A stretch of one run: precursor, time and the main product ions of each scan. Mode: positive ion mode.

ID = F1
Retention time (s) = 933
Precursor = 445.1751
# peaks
(181.0858, 100), (195.0648, 18), (219.1021, 17), (247.0966, 16), (415.1740, 13), (182.0891, 11), (249.1144, 5), (188.0841, 5)

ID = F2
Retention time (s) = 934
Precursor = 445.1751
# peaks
(181.0860, 100), (219.1018, 24), (195.0657, 22), (247.0947, 15), (415.1719, 14), (182.0879, 10), (249.1090, 6), (188.0813, 6)

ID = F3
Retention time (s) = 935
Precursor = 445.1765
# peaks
(181.0859, 100), (219.1024, 22), (195.0651, 21), (247.0963, 19), (415.1745, 13), (182.0904, 9), (249.1142, 7), (188.0823, 6),
(416.1733, 5)

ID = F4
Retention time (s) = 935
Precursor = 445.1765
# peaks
(181.0857, 100), (195.0640, 27), (219.1022, 26), (247.0971, 14), (415.1714, 12), (182.0899, 11), (188.0807, 9), (249.1124, 8),
(220.1066, 4), (416.1789, 4)

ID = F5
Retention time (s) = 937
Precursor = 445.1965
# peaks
(181.0853, 100), (195.0635, 25), (219.1024, 14), (415.1732, 14), (247.0959, 12), (249.1093, 10), (182.0895, 6), (188.0844, 5),
(416.1722, 4)

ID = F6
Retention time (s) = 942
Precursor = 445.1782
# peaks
(181.0869, 100), (195.0655, 26), (445.1816, 19), (219.1023, 15), (247.0945, 12), (415.1791, 11), (249.1079, 8), (182.0895, 8),
(188.0839, 7), (416.1773, 4)

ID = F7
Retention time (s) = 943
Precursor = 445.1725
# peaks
(181.0861, 100), (219.1009, 24), (247.0951, 23), (195.0652, 20), (182.0877, 19), (415.1777, 16), (249.1120, 8), (188.0870, 5)

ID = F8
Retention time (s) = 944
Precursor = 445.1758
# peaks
(181.0862, 100), (195.0659, 25), (219.1008, 22), (247.0977, 19), (415.1729, 11), (249.1099, 8), (182.0930, 8), (188.0823, 8)

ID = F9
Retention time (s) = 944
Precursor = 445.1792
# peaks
(181.0865, 100), (195.0657, 25), (219.1012, 22), (445.1807, 21), (247.0957, 20), (415.1757, 13), (249.1086, 8), (182.0919, 7),
(188.0857, 5), (248.1001, 5)

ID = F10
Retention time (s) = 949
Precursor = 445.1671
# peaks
(181.0856, 100), (219.1009, 23), (195.0662, 18), (415.1692, 18), (182.0880, 15), (247.0938, 13), (249.1089, 12), (188.0832, 6),
(416.1805, 4), (248.1029, 4)

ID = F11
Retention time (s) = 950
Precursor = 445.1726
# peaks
(181.0856, 100), (195.0645, 22), (247.0989, 22), (219.0990, 18), (415.1776, 13), (182.0922, 6), (188.0825, 6), (248.0994, 5),
(196.0694, 5), (249.1157, 4)

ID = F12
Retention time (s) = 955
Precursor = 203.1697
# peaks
(105.0698, 100), (147.1145, 69), (119.0844, 54), (133.1011, 46), (91.0542, 43), (95.0868, 37), (109.1018, 24), (93.0684, 23),
(79.0546, 21), (107.0926, 19), (145.0999, 19), (69.0702, 18), (81.0688, 17), (67.0545, 17), (121.1007, 17), (161.1328, 11),
(148.1238, 10), (106.0778, 9), (159.1169, 9), (160.1246, 8), (96.0866, 7), (77.0370, 5)

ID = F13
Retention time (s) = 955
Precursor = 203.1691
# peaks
(105.0695, 100), (147.1157, 61), (119.0864, 48), (91.0530, 44), (133.1017, 35), (95.0860, 29), (107.0841, 22), (81.0700, 20),
(109.1015, 20), (93.0693, 19), (121.0988, 17), (67.0542, 14), (161.1308, 13), (106.0729, 13), (79.0527, 11), (145.0996, 11),
(160.1234, 10), (131.0835, 10), (69.0704, 8), (83.0835, 8), (159.1170, 7), (148.1238, 7)

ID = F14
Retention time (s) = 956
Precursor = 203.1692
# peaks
(105.0698, 100), (147.1160, 76), (119.0863, 64), (91.0535, 42), (133.1001, 40), (81.0690, 37), (95.0855, 36), (93.0695, 23),
(67.0537, 22), (161.1314, 21), (79.0530, 21), (107.0844, 21), (145.1023, 18), (109.1033, 16), (121.1001, 13), (69.0685, 12),
(77.0390, 10), (106.0752, 10), (92.0561, 9), (148.1196, 9), (175.1468, 8), (131.0870, 8)

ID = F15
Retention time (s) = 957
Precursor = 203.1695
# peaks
(105.0702, 100), (147.1159, 54), (91.0542, 52), (119.0851, 52), (133.1019, 32), (93.0689, 28), (81.0691, 26), (95.0855, 24),
(109.1008, 23), (161.1306, 21), (67.0533, 21), (107.0863, 19), (145.1005, 18), (79.0534, 16), (121.1025, 13), (69.0692, 10),
(159.1178, 9), (148.1166, 8), (106.0741, 8), (131.0866, 8), (92.0592, 6), (146.1087, 5)

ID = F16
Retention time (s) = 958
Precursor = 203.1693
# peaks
(105.0695, 100), (147.1171, 68), (119.0846, 65), (133.1016, 44), (91.0550, 41), (81.0692, 36), (95.0852, 28), (161.1326, 24),
(93.0692, 23), (107.0863, 21), (79.0532, 21), (67.0541, 20), (109.1011, 20), (106.0730, 15), (121.1012, 12), (131.0842, 11),
(69.0705, 10), (145.1017, 10), (148.1197, 9), (173.1316, 7), (160.1245, 7), (175.1464, 7)

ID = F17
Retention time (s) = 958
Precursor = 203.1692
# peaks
(105.0698, 100), (119.0854, 51), (147.1166, 49), (91.0543, 36), (133.1028, 29), (95.0851, 27), (81.0690, 23), (93.0713, 20),
(109.1006, 17), (79.0544, 15), (107.0871, 14), (121.1013, 12), (67.0542, 12), (161.1324, 11), (106.0725, 10), (145.1013, 10),
(69.0714, 7), (77.0384, 6), (148.1226, 6), (120.0901, 5), (175.1478, 5), (134.1050, 5)

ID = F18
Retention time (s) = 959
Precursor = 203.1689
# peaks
(105.0693, 100), (147.1166, 50), (91.0540, 43), (119.0852, 42), (133.1013, 36), (81.0695, 29), (95.0861, 27), (107.0854, 20),
(79.0525, 19), (67.0544, 18), (109.1005, 16), (161.1293, 16), (93.0702, 15), (69.0701, 12), (145.1009, 12), (106.0719, 9),
(131.0858, 8), (159.1161, 8), (117.0724, 8), (121.1002, 8), (120.0907, 5), (148.1195, 5)

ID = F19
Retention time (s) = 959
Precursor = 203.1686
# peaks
(105.0704, 100), (147.1164, 65), (119.0851, 61), (133.1004, 49), (91.0549, 48), (95.0863, 30), (109.1007, 30), (93.0690, 25),
(79.0537, 23), (107.0846, 20), (81.0693, 19), (69.0700, 18), (161.1322, 16), (67.0545, 13), (121.1012, 10), (131.0847, 9),
(148.1196, 7), (145.1023, 6), (83.0854, 6), (134.1027, 6), (106.0752, 6), (175.1489, 6)

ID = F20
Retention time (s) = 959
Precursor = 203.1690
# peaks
(105.0699, 100), (119.0864, 50), (147.1172, 48), (91.0541, 40), (133.1015, 36), (95.0860, 32), (81.0693, 30), (79.0549, 23),
(93.0709, 21), (107.0846, 21), (67.0548, 19), (109.1018, 18), (161.1326, 17), (121.1053, 14), (131.0856, 13), (69.0693, 10),
(145.1017, 10), (106.0742, 9), (148.1204, 8), (135.1131, 7), (159.1160, 6), (77.0375, 6)

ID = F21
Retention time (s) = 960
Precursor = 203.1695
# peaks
(105.0693, 100), (147.1167, 65), (133.1010, 47), (119.0858, 41), (81.0693, 34), (91.0533, 32), (95.0863, 23), (93.0706, 23),
(109.1004, 21), (67.0540, 19), (161.1303, 19), (107.0838, 17), (121.1020, 16), (79.0544, 16), (145.1002, 12), (106.0724, 10),
(148.1218, 9), (117.0685, 9), (69.0695, 8), (120.0903, 6), (123.1148, 6), (159.1205, 6)

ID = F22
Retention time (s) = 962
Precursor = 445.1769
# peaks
(181.0850, 100), (219.1021, 28), (195.0635, 26), (415.1844, 15), (247.0966, 11), (416.1776, 11), (249.1477, 9), (182.0873, 9),
(188.0851, 8), (249.1106, 6), (159.1070, 6), (196.0675, 5), (248.1026, 5)

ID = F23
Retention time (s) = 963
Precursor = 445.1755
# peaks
(181.0851, 100), (219.1030, 25), (195.0667, 23), (247.0946, 19), (182.0860, 16), (188.0847, 9), (249.1078, 8), (415.1909, 6),
(416.1761, 5), (375.2881, 4)

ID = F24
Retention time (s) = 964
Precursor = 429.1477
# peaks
(165.0553, 100), (181.0851, 42), (195.0624, 24), (231.0648, 19), (179.0316, 17), (429.1497, 17), (399.1395, 13), (166.0582, 11),
(203.0662, 10), (233.0797, 8), (219.1062, 8), (182.0915, 7), (190.0992, 7), (249.1090, 6), (395.2717, 6), (247.0981, 5),
(400.1725, 5)

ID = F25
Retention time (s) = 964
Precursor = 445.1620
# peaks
(181.0859, 100), (247.0956, 25), (195.0650, 19), (219.1079, 13), (182.0878, 13), (415.1710, 11), (188.0825, 4), (220.1083, 4)

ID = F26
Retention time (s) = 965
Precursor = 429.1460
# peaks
(165.0555, 100), (181.0850, 52), (429.1501, 28), (195.0699, 17), (231.0630, 13), (219.0939, 12), (399.1435, 12), (179.0304, 11),
(203.0715, 10), (173.0547, 8), (232.0691, 8), (182.0890, 8), (166.0640, 7), (234.0919, 7), (400.1497, 6), (204.0745, 6),
(175.0687, 6), (179.1164, 6), (195.1899, 5), (248.1290, 5)

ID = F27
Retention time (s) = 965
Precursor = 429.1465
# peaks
(165.0555, 100), (181.0856, 80), (399.1353, 22), (179.0351, 21), (429.1505, 19), (231.0651, 19), (195.0687, 18), (203.0723, 14),
(173.0608, 14), (219.0942, 13), (182.0938, 13), (233.0785, 11), (166.0574, 11), (247.1046, 9), (400.1491, 8), (191.0668, 8),
(249.1067, 7), (148.0560, 7), (207.0497, 7), (195.2504, 6), (231.1193, 6), (155.0890, 6)

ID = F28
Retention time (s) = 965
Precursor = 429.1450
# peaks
(165.0550, 100), (181.0867, 91), (195.0647, 18), (399.1967, 17), (203.0669, 15), (179.0340, 14), (182.0883, 14), (231.0665, 13),
(219.0982, 13), (399.1431, 13), (173.0569, 9), (400.1388, 9), (233.0723, 7), (166.0562, 6), (247.0891, 6), (350.1309, 5),
(283.2393, 5), (384.1492, 5), (232.0752, 5), (174.0751, 5), (109.0615, 5), (145.0697, 5)

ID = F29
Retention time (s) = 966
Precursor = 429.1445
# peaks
(181.0864, 100), (165.0550, 62), (203.0667, 37), (231.0690, 27), (399.1414, 25), (195.0673, 21), (179.0325, 18), (429.1489, 17),
(173.0607, 15), (182.1010, 10), (249.1174, 10), (233.0750, 8), (247.0973, 8), (166.0512, 7), (399.2065, 6), (232.0686, 6),
(368.1302, 6), (204.0725, 6), (202.1694, 5), (219.2273, 5), (381.1224, 5), (351.1155, 4)

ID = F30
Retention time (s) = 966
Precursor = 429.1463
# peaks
(181.0861, 100), (165.0540, 68), (231.0658, 21), (203.0677, 19), (173.0596, 16), (179.0348, 15), (399.1519, 12), (182.0932, 12),
(195.0631, 11), (166.0579, 11), (174.0676, 11), (233.0838, 9), (247.0961, 7), (219.1008, 7), (400.1594, 6), (204.0767, 6),
(368.1223, 5), (103.0492, 4), (393.3430, 4), (181.1552, 4), (399.3865, 4)

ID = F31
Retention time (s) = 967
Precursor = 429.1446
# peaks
(181.0855, 100), (165.0567, 57), (179.0302, 32), (231.0674, 30), (203.0714, 29), (195.0654, 20), (399.1410, 20), (182.0922, 18),
(173.0592, 13), (249.1109, 11), (233.0837, 9), (368.1267, 8), (166.0610, 7), (400.1464, 7), (145.0634, 7), (188.0855, 7),
(151.0360, 6), (171.1279, 6), (247.0926, 6), (354.1528, 5), (204.0714, 5), (399.2729, 5)

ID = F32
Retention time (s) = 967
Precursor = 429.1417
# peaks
(181.0862, 100), (165.0544, 35), (231.0647, 26), (179.0356, 25), (203.0737, 18), (399.1459, 15), (173.0574, 12), (195.0718, 9),
(233.0858, 8), (368.1313, 7), (182.0943, 7), (400.1352, 6), (166.0588, 5), (201.0605, 5), (247.0946, 4)

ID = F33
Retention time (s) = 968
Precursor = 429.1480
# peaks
(181.0855, 100), (231.0634, 41), (165.0567, 38), (203.0689, 21), (179.0343, 20), (173.0627, 12), (182.0910, 11), (399.1355, 10),
(219.1032, 7), (195.0668, 7), (174.0573, 6), (204.0685, 6), (145.0622, 6), (400.1487, 6), (233.0899, 5), (188.0830, 5),
(349.4300, 5), (166.0541, 5), (232.0797, 5), (368.1306, 5)

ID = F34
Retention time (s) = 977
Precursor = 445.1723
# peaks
(181.0864, 100), (195.0641, 26), (219.1008, 23), (247.0949, 18), (249.1141, 13), (182.1003, 7), (248.1030, 6), (220.1041, 6),
(415.1794, 6), (196.0632, 5), (189.0920, 5), (416.1693, 4), (417.1765, 4)

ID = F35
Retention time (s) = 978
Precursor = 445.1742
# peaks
(181.0857, 100), (219.0966, 21), (195.0633, 19), (247.0987, 14), (182.0886, 12), (445.1780, 10), (249.1076, 8), (415.1799, 8),
(220.1102, 8), (384.1608, 6), (221.1874, 5), (173.1536, 4), (205.1132, 4), (241.2045, 4)

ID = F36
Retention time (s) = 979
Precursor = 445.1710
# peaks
(181.0851, 100), (195.0643, 25), (219.1014, 23), (415.1782, 15), (182.0876, 13), (247.0984, 9), (249.1017, 7), (220.0970, 5),
(196.0674, 5), (219.1638, 5), (189.0950, 4)

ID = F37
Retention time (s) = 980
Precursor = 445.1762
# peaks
(181.0870, 100), (219.0987, 25), (445.1734, 24), (195.0673, 20), (182.0849, 17), (247.0986, 17), (415.1821, 13), (188.0788, 13),
(249.1162, 13), (127.0918, 9), (248.1481, 7), (384.1578, 7), (416.1647, 7), (190.1175, 6), (107.0831, 6)

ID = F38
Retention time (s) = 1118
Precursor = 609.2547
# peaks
(241.2252, 100), (313.2455, 65)

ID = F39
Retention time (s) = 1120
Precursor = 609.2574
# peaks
(427.3571, 100), (235.2122, 91), (589.4236, 77), (421.2863, 75), (592.2637, 73), (352.1978, 72), (591.2469, 72), (591.4894, 71)

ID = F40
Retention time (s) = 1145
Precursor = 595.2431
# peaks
(595.2505, 100), (203.1834, 3), (535.2328, 3)

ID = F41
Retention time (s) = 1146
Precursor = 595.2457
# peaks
(595.2531, 100), (183.0980, 4), (111.0889, 3), (535.2322, 3)

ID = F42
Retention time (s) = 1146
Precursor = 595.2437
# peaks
(535.2498, 100), (203.1716, 98)

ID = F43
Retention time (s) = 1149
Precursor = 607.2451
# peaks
(607.2474, 100), (548.2466, 5), (547.2495, 5), (480.3176, 4), (579.2942, 4)

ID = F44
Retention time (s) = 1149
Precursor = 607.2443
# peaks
(607.2522, 100), (547.2331, 7), (270.1493, 3), (351.1851, 2), (581.2643, 2), (580.2863, 2), (579.2518, 2)

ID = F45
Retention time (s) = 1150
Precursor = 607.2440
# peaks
(607.2531, 100), (547.2258, 4), (547.2805, 3), (579.2655, 3), (366.2148, 2), (125.0771, 2), (491.9845, 2)

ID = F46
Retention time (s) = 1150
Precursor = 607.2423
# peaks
(607.2500, 100), (547.2242, 4), (548.2408, 3), (580.2308, 2), (215.1782, 2), (575.2630, 2)

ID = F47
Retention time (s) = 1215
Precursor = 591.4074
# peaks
(411.3595, 100), (412.3634, 29), (429.3774, 11), (413.3607, 6)

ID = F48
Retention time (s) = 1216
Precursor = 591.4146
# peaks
(411.3597, 100), (412.3608, 32), (412.4120, 15), (413.3728, 6)

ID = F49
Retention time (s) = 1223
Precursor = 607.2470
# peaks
(547.2146, 100), (481.8300, 68), (547.2895, 68), (440.9094, 60)

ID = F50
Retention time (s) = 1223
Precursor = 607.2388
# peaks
(163.1459, 100), (548.2856, 98), (547.3845, 91), (591.2383, 89), (547.2462, 86), (481.2604, 84), (233.1524, 80)

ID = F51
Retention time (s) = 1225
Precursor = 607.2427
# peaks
(547.2457, 100), (238.1700, 32), (197.1490, 31)

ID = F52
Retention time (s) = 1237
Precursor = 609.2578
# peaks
(591.2562, 100), (592.2842, 34), (591.3564, 32), (223.1842, 22), (509.6085, 22), (431.3305, 21), (506.0237, 21), (548.2625, 21)

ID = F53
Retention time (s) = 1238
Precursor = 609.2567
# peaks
(591.2639, 100), (592.2737, 55), (592.3473, 26), (593.2677, 17)

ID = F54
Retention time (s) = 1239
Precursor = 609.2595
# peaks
(591.2704, 100), (592.2568, 68), (97.0590, 20), (565.4681, 20), (220.1582, 18), (519.3483, 18), (477.2748, 16), (559.2379, 16),
(531.2405, 15), (550.2318, 15)

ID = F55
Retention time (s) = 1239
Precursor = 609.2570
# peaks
(591.2766, 100), (592.2552, 33), (559.2329, 22), (592.3262, 17), (531.2363, 12), (531.3097, 12), (203.2282, 10), (593.2866, 10),
(188.9671, 10), (578.2249, 9), (550.2597, 9)

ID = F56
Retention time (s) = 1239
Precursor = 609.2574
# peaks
(591.2603, 100), (592.2794, 38), (550.2917, 21), (531.2386, 15), (164.0972, 11), (561.2464, 10), (510.4778, 9), (551.2394, 9),
(163.1573, 9)

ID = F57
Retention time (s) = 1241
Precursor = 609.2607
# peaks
(609.2682, 100), (591.2583, 15), (592.2493, 5), (592.3192, 2), (531.2382, 2), (577.2697, 1), (593.2648, 1), (255.1251, 1),
(578.2711, 1), (559.2171, 1), (532.2435, 1), (533.2806, 1)

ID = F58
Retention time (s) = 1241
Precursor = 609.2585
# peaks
(591.2586, 100), (592.2606, 51), (531.2342, 21), (559.2271, 13), (559.2993, 13), (549.2271, 11), (532.2345, 10), (510.3881, 10),
(593.2877, 9), (607.2733, 9), (349.2321, 8), (176.1416, 8), (558.0914, 7), (579.9416, 7), (486.2195, 7), (314.3348, 7),
(203.1754, 7)

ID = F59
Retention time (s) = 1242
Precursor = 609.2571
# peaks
(591.2634, 100), (592.2670, 37), (559.2733, 16), (531.2692, 15), (549.2520, 15), (531.2151, 13), (517.9910, 10), (447.3188, 9),
(475.2054, 9), (255.1443, 9), (560.2388, 9)

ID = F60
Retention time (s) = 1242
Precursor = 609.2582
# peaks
(591.2531, 100), (592.2534, 29), (559.2380, 18), (531.2453, 11), (532.2377, 11), (515.2595, 9), (199.1390, 9), (567.0008, 8),
(390.2364, 7), (549.2542, 7)

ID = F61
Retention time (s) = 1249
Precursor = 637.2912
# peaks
(581.2395, 100), (582.2388, 39), (583.2475, 14), (393.0741, 13), (582.3451, 10), (525.1805, 10), (105.0724, 6)

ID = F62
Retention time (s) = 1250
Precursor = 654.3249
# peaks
(637.3005, 100), (638.3051, 37), (581.2368, 23), (582.2414, 12), (637.4645, 6), (125.0665, 6), (581.4276, 5), (525.1845, 5),
(639.2913, 5)

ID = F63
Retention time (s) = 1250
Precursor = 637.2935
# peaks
(637.3028, 100), (581.2376, 97), (582.2416, 19), (525.1945, 13), (393.0830, 12), (582.3143, 9), (337.0265, 5), (583.2712, 5)

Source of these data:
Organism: Eremophila punctata
MS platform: micrOTOF-Q II
Study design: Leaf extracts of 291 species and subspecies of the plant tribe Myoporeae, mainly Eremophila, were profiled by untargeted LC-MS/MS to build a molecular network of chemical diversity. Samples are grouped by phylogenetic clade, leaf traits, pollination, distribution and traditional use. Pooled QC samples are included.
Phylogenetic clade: h12
Setting: eremean
Material: leaf extract
Title: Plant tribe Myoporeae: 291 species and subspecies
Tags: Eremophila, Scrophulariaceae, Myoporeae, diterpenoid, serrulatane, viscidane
